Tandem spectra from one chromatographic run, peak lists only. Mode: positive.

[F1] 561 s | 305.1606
major [over 10%] | 305.1570 213.2391 80.9490
minor [up to 10%] | 91.0541 151.1013 168.0316 212.2303 184.0551 242.0734 260.1878 212.1957

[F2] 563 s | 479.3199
major [over 10%] | 479.3217 98.9817 267.1685 393.2308 431.3625 435.3570
minor [up to 10%] | 255.0680 432.3702 170.0114 213.1391 191.1063 393.0359 211.0430 432.3196 115.0758 476.3127 225.1839 437.3664

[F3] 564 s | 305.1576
major [over 10%] | 305.1563 303.1457
minor [up to 10%] | 212.2374 244.2773 91.0553 213.1701 239.1890 151.0059 138.1018 236.9890 155.0927 202.9773 300.8494 219.1217

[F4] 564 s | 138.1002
major [over 10%] | 138.1036
minor [up to 10%] | 79.9469 109.0749 110.0813 95.0597 83.0519 136.0816 122.0606

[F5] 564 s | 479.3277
major [over 10%] | 479.3244 431.3501 311.1273 477.4035
minor [up to 10%] | 313.1414 90.9766 420.2495 165.0599 462.3582 140.0749 403.3474 116.9921 293.1306 308.8038 415.3574 477.3175 177.1076 256.2974

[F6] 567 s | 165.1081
major [over 10%] | 124.0857 165.1116
minor [up to 10%] | 148.0827 83.0586 125.0694 84.0435 123.0529 149.0686 107.0587 81.0574 102.0536 135.0948 107.0729 149.1003

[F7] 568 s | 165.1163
major [over 10%] | 124.0865 165.1124
minor [up to 10%] | 148.0886 84.0446 125.0725 157.8044 144.8172 83.0559 123.0783 109.0626 147.0900

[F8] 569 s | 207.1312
major [over 10%] | 165.1121 148.0866 166.0959 124.0850
minor [up to 10%] | 166.1334 125.0785 150.0641 123.0465 189.0947 135.1158 151.1225 190.1032

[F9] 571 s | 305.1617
major [over 10%] | 303.1398 212.2282 148.1102 197.2286 248.1049 287.1144 161.0744 113.0566 101.0614 219.1632 199.1281 288.2633

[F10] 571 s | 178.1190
major [over 10%] | 119.0494 136.0728 160.0891 136.0955 134.0710 91.0563

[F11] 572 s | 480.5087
major [over 10%] | 256.2689 169.0381 158.9718 228.2319 209.0816 257.2682 85.0980 311.1302 83.0649 253.0508 457.0966 464.2965 133.0897 392.2054 335.0073 477.2284 390.3412 198.1644

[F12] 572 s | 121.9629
major [over 10%] | 83.0582 121.9637

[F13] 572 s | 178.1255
major [over 10%] | 178.1228 119.0485
minor [up to 10%] | 135.0919 135.0655 150.1051 137.0876

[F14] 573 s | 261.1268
major [over 10%] | 261.1299 222.1580
minor [up to 10%] | 172.0447 189.1156 220.2030 201.0761 200.0898

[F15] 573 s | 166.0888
major [over 10%] | 124.0852
minor [up to 10%] | 125.0748 148.0848 83.0571 80.9478 99.0638 84.0615 138.1117 149.0928 123.9825

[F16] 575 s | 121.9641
major [over 10%] | 121.9671 81.0514 105.0415

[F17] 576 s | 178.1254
major [over 10%] | 119.0455 138.0988 162.0735 160.0917 105.9748 91.0559 162.0323

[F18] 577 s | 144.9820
major [over 10%] | 121.9648 144.9792 131.9617 87.0211 104.0476
minor [up to 10%] | 100.0731 118.0655 86.0431 122.9708 123.9617

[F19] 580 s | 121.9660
major [over 10%] | 121.9641 109.0827 102.0299

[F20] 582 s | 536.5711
major [over 10%] | 536.5741 282.2775 284.2943 233.0286 284.8118
minor [up to 10%] | 249.2620 533.3548 140.0677 147.0061 301.1710 314.7775 162.9944 256.2696 281.2885 311.1343 209.1088 325.0277 479.3596

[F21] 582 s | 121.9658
major [over 10%] | 121.9639 95.0595 83.0596

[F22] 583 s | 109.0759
major [over 10%] | 109.0752
minor [up to 10%] | 98.9477 83.0632

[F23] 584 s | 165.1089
major [over 10%] | 124.0861 165.1099 83.0582 148.0868
minor [up to 10%] | 136.1238 139.1247 125.0753 81.0413 96.0560 123.0867 84.0563

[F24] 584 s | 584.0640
major [over 10%] | 582.3995 168.0779 582.3658 425.0542 546.9465 581.8941 401.1966 563.5765 581.2881 216.1717 248.8573 316.3032 127.0555 281.0668 80.9486 264.1830 413.9734 441.1488

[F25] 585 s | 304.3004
major [over 10%] | 304.3027 190.0214 212.2368 170.0293 291.9337 243.1219 210.0729 168.0306 162.9014
minor [up to 10%] | 104.0014 265.1066

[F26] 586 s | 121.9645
major [over 10%] | 121.9672 81.0443

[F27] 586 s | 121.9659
major [over 10%] | 121.9651 83.0599

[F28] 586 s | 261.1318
major [over 10%] | 261.1281 90.9741
minor [up to 10%] | 84.0815 154.0762 172.0964 117.0885 161.0842 203.0912

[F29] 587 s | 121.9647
major [over 10%] | 121.9665 82.0641 81.0425

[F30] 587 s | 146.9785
major [over 10%] | 123.9628 146.9791 133.9576 104.0451
minor [up to 10%] | 122.9651 87.0199 121.9703 133.0242 104.0066 105.9580 106.8994

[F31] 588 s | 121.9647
major [over 10%] | 121.9660 87.0571 103.9522

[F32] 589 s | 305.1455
major [over 10%] | 303.1424 170.0262 212.2349 190.0193 263.1361 255.8414 210.1008 91.0443 213.0916 258.0102 259.0064 218.1251 303.0897 191.0172 168.0434

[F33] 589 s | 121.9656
major [over 10%] | 121.9621 83.0579

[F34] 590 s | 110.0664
major [over 10%] | 81.0701

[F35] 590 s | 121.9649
major [over 10%] | 121.9640 105.0676

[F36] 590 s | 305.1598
major [over 10%] | 305.1562 190.0224
minor [up to 10%] | 91.0503 303.1227 303.1457 237.0510 168.0340 303.1071 169.0394 257.9892 266.1813 212.2338 248.0874 303.3103 277.7982 170.0262 78.9700 238.9479

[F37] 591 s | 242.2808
major [over 10%] | 242.2838 85.1007
minor [up to 10%] | 175.0322 204.0961 225.1426 90.9766 189.1240 198.8984 161.0860 120.0862 159.0211 183.0794 184.8844 225.0694

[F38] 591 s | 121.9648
major [over 10%] | 121.9629 103.9668

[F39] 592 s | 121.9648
major [over 10%] | 121.9665 94.0628

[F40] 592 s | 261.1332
major [over 10%] | 261.1293
minor [up to 10%] | 162.1027 217.0788 90.9771 182.0963 126.0307 164.0833 137.0590 174.1263 216.0918

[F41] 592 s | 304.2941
major [over 10%] | 190.0183 170.0244 143.9430 151.0166 302.3038 219.1391 267.1493 168.0344 227.0882 113.0612 191.0228 209.1019

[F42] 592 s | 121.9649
major [over 10%] | 121.9647
minor [up to 10%] | 105.0653

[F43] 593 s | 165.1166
major [over 10%] | 124.0858 148.0873 83.0586
minor [up to 10%] | 84.0376 135.0920 147.1016 125.0691 151.1135 112.0854

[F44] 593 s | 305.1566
major [over 10%] | 305.1565 91.0552
minor [up to 10%] | 303.1445 212.2324 138.9063 170.0311 168.0345 303.2452 190.0155 158.9697 169.0413 213.2353 212.1976 235.9642 104.0069 257.1239 303.3118 236.9967

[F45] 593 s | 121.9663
major [over 10%] | 121.9653
minor [up to 10%] | 82.0645

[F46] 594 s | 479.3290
major [over 10%] | 479.3233 124.9355
minor [up to 10%] | 226.9467 431.2635 240.9649 101.0708 161.0179 309.8851 159.1181 174.0617 310.1338 341.0222 144.0770 312.1488 318.8506 476.2871 315.1985 477.2919

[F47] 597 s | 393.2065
major [over 10%] | 393.2071 226.9510 391.1900
minor [up to 10%] | 90.9764 391.1497 80.9464 87.9692 233.0262 336.1447 350.9686 158.9696 228.1238 233.1588 168.0376 346.2204 351.1648 179.0115 254.9917

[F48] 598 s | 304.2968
major [over 10%] | 91.0544 212.2486 190.0161 121.0610 287.1119 177.0104 263.0242 302.2066 136.1137 124.0939 125.0849 87.9770 170.0297 302.2980 114.0617 258.0050

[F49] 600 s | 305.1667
major [over 10%] | 212.2339 190.0171 91.0513 258.0069 155.9637 170.0265 245.0763 82.0259 163.8846 168.0473 303.1082 303.3149 177.0797 191.0088 228.1073 248.1191 213.0828 205.0809

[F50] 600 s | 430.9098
major [over 10%] | 226.9493 429.2942 90.9770 428.3069 151.0757 226.9214 107.0832 265.2170 297.0303
minor [up to 10%] | 111.1114 360.9782 304.9787 211.0986 233.0222 242.1691 415.2487 193.0119 295.2286

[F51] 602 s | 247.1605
major [over 10%] | 124.0855 247.1636 148.0813
minor [up to 10%] | 189.1143 206.1418 201.0999 167.1186 90.9782 148.0086 190.0198 165.0855

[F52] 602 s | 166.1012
major [over 10%] | 124.0849 148.0860 125.0744
minor [up to 10%] | 149.0866 83.0621 150.0659 150.1047 124.0293 81.0439 84.0417 126.0706

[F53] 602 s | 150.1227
major [over 10%] | 150.1255 92.0545 122.0667 109.0394 123.0861 109.0570 108.0535 109.0717

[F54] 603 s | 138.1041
major [over 10%] | 138.1012
minor [up to 10%] | 96.0805 98.0973 92.0449

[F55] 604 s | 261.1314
major [over 10%] | 261.1308
minor [up to 10%] | 123.9419 225.1189 225.1496 126.0280

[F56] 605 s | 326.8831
major [over 10%] | 90.9757 158.9623 190.9666 190.9010 190.0203 261.1256
minor [up to 10%] | 325.2069 286.9983 258.1289 104.0063 196.9902 89.0559 207.1174 157.8926 191.0208 92.9788 189.0177 223.9565

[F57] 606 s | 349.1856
major [over 10%] | 349.1831 347.1706
minor [up to 10%] | 347.3406 229.1164 155.1778 155.0246 214.0158 347.2540 276.1352 181.9480

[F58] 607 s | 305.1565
major [over 10%] | 305.1537 212.2380 190.0164
minor [up to 10%] | 168.0344 82.9462 155.9595 165.0668 213.2438 261.1374 169.0457 297.7588 170.0185 91.0523 138.0803 101.0705 213.0907 150.0995 151.0988

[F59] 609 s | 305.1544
major [over 10%] | 305.1567 212.2352
minor [up to 10%] | 90.9762 303.1382 258.0165 190.0263 151.0222 243.1283 82.0266 114.0704 192.0213 213.2348 104.0064 170.0347 191.0143 213.1453 291.0424 303.1907

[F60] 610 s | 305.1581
major [over 10%] | 305.1559
minor [up to 10%] | 212.2393 168.0359 190.0208 91.0526 170.0321 248.1797 213.2397 270.1880 155.9650 275.1133 92.0537 151.0092 191.0223 241.9981 175.1031 167.0081 179.0793

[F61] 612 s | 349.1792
major [over 10%] | 349.1837
minor [up to 10%] | 310.3071 236.0427 223.1832 124.0775 229.1869 233.0151 182.0725 263.1571

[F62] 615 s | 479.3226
major [over 10%] | 479.3238
minor [up to 10%] | 98.9770 216.9207 311.1381 237.0895 87.0419 225.0001 194.1272 353.0458 477.3211 181.1291 311.1125 354.9016 435.3543 273.1434 112.0870 440.9705 190.0227

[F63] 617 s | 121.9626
major [over 10%] | 121.9647
minor [up to 10%] | 82.0383

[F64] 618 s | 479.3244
major [over 10%] | 479.3249 477.3007 311.1371
minor [up to 10%] | 303.1987 109.1015 164.9191 340.9739 163.9972 221.1144 376.8046 365.9471 326.9398 338.7916 423.2267 341.1585 386.9756 216.9146 431.3139

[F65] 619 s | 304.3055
major [over 10%] | 168.0410 190.0244 302.3029 213.2433 170.0285 91.0533 212.2347 124.0906 266.9793 200.8615 237.0525 107.0842 113.0631 258.0050 87.9712 147.0081 155.9640 104.0076

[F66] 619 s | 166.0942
major [over 10%] | 124.0866 166.0966 125.0735 148.0881
minor [up to 10%] | 83.0604 106.9071 148.0584 151.0101 125.8326 84.0437 107.0596 79.0410

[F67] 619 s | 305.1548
major [over 10%] | 305.1552 168.0361 190.0213 212.2368 155.9640
minor [up to 10%] | 170.0345 91.0525 104.0068 147.0121 258.0043 262.0431 303.1465 169.0222 87.9736 169.0423 152.1533 82.0228 90.9758

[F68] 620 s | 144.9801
major [over 10%] | 121.9647 144.9806 131.9604
minor [up to 10%] | 104.0452 122.9712 123.9646

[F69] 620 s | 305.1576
major [over 10%] | 305.1571 91.0555 190.0214
minor [up to 10%] | 258.0069 212.2364 256.0107 170.0292 150.9572 151.0095 131.0360 166.0952 267.1724 82.9453 218.1170 104.0090 125.0563 147.0092 213.0476

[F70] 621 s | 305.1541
major [over 10%] | 305.1550 190.0167 168.0394
minor [up to 10%] | 147.0113 212.2286 213.2424 151.0086 303.1354 152.0042 149.0941 303.0440 303.2293 245.1695 286.9929 169.0394 170.0161 236.9810 178.0568

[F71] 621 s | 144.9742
major [over 10%] | 121.9650 131.9602
minor [up to 10%] | 123.9641 103.9534 133.9612

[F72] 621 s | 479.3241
major [over 10%] | 479.3256 311.1386
minor [up to 10%] | 243.9030 477.2731 140.0646 279.8379 147.0491 305.1143 272.1154 90.9756 225.0568 184.8905 359.2118 431.1567 421.2170 411.1819 175.0306 281.9600

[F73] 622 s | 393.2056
major [over 10%] | 393.2091 226.9541 158.9655 391.1888 193.9901
minor [up to 10%] | 169.0299 87.0421 334.2107 293.9986 349.9241 226.0528 82.9405 346.1245 90.9761 305.9718 353.0149 350.0046

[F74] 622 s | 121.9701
major [over 10%] | 81.0475 105.0676

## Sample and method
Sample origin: Homo sapiens
Instrument: maXis impact HD
Method: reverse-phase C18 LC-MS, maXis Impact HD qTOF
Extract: 90% ethanol-water
Material: stool (fecal swab)
Study: American Gut Phase 1 - Metabolomics
Accession: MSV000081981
